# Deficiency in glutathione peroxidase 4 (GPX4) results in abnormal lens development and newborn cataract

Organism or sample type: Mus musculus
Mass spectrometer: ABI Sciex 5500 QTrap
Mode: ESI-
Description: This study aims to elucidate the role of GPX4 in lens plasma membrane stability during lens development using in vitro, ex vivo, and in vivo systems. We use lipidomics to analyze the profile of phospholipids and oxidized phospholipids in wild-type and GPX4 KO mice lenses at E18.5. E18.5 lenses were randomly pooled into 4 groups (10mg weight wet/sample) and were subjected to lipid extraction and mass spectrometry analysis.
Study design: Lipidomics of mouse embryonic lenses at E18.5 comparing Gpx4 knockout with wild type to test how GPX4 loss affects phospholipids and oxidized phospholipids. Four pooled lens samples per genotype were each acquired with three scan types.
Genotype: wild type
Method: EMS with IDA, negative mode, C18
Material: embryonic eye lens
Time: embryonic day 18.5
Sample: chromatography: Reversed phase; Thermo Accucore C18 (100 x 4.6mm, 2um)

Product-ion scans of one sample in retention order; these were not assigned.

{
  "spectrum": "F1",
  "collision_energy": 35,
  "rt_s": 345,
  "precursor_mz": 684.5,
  "mzs": [326.5, 412.3, 478.4, 483.2, 524.3, 564.6, 604.5, 644.7, 684.1, 684.7],
  "intensities": [38, 47, 60, 50, 47, 43, 40, 40, 45, 100]
}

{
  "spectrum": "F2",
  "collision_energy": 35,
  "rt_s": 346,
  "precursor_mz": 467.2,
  "mzs": [282.4, 302.3, 316.5, 322.5, 342.5, 362.5, 386.4, 406.5, 426.3, 446.3],
  "intensities": [51, 92, 59, 100, 46, 53, 92, 54, 68, 50]
}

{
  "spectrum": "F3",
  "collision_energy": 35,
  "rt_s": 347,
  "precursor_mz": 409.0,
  "mzs": [300.5, 304.4, 308.4, 312.6, 324.5, 328.4, 348.5, 368.4, 388.4, 390.6],
  "intensities": [32, 100, 41, 35, 25, 51, 59, 84, 75, 27]
}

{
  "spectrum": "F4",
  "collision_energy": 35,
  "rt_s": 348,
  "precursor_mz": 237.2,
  "mzs": [148.2, 150.2, 152.3, 168.4, 170.4, 172.3, 176.3, 192.4, 196.5, 216.4],
  "intensities": [9, 10, 32, 9, 12, 4, 6, 14, 9, 100]
}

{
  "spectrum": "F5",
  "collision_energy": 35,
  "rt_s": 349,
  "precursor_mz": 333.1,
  "mzs": [146.3, 188.3, 208.3, 228.5, 248.5, 252.1, 272.4, 284.3, 292.4, 312.4],
  "intensities": [13, 20, 16, 45, 17, 22, 33, 14, 30, 100]
}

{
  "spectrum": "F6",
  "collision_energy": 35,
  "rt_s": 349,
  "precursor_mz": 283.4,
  "mzs": [132.3, 197.6, 199.3, 215.5, 223.6, 238.3, 243.3, 262.6, 264.6, 283.4],
  "intensities": [21, 17, 59, 26, 52, 38, 48, 10, 100, 100]
}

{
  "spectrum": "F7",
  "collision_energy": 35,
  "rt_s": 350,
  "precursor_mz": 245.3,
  "mzs": [160.8, 164.4, 178.4, 180.5, 198.3, 199.5, 204.2, 216.3, 224.3, 245.1],
  "intensities": [32, 27, 27, 99, 18, 16, 100, 41, 59, 26]
}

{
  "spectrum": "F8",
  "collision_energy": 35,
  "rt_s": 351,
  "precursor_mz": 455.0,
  "mzs": [172.4, 310.4, 326.4, 330.3, 350.4, 354.3, 374.5, 394.3, 414.4, 434.4],
  "intensities": [21, 75, 31, 56, 38, 28, 37, 84, 63, 100]
}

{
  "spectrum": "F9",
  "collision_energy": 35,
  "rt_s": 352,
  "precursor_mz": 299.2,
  "mzs": [146.3, 154.3, 174.5, 196.4, 216.2, 238.4, 239.4, 252.6, 278.3, 299.5],
  "intensities": [11, 43, 10, 80, 14, 100, 11, 10, 24, 22]
}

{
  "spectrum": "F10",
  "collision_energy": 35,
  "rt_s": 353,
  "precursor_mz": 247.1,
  "mzs": [108.3, 140.4, 158.4, 170.3, 178.4, 200.5, 202.4, 206.5, 218.8, 226.4],
  "intensities": [15, 13, 24, 19, 14, 100, 23, 59, 18, 71]
}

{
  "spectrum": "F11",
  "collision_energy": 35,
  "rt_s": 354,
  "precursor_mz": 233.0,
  "mzs": [147.3, 172.6, 186.4, 192.3, 204.3, 212.2, 214.4, 233.4],
  "intensities": [7, 11, 21, 10, 5, 10, 100, 11]
}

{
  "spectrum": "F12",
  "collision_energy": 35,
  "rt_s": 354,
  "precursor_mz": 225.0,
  "mzs": [108.1, 116.2, 156.3, 160.5, 162.5, 164.5, 176.4, 184.3, 196.2, 204.3],
  "intensities": [7, 7, 11, 10, 17, 28, 7, 15, 9, 100]
}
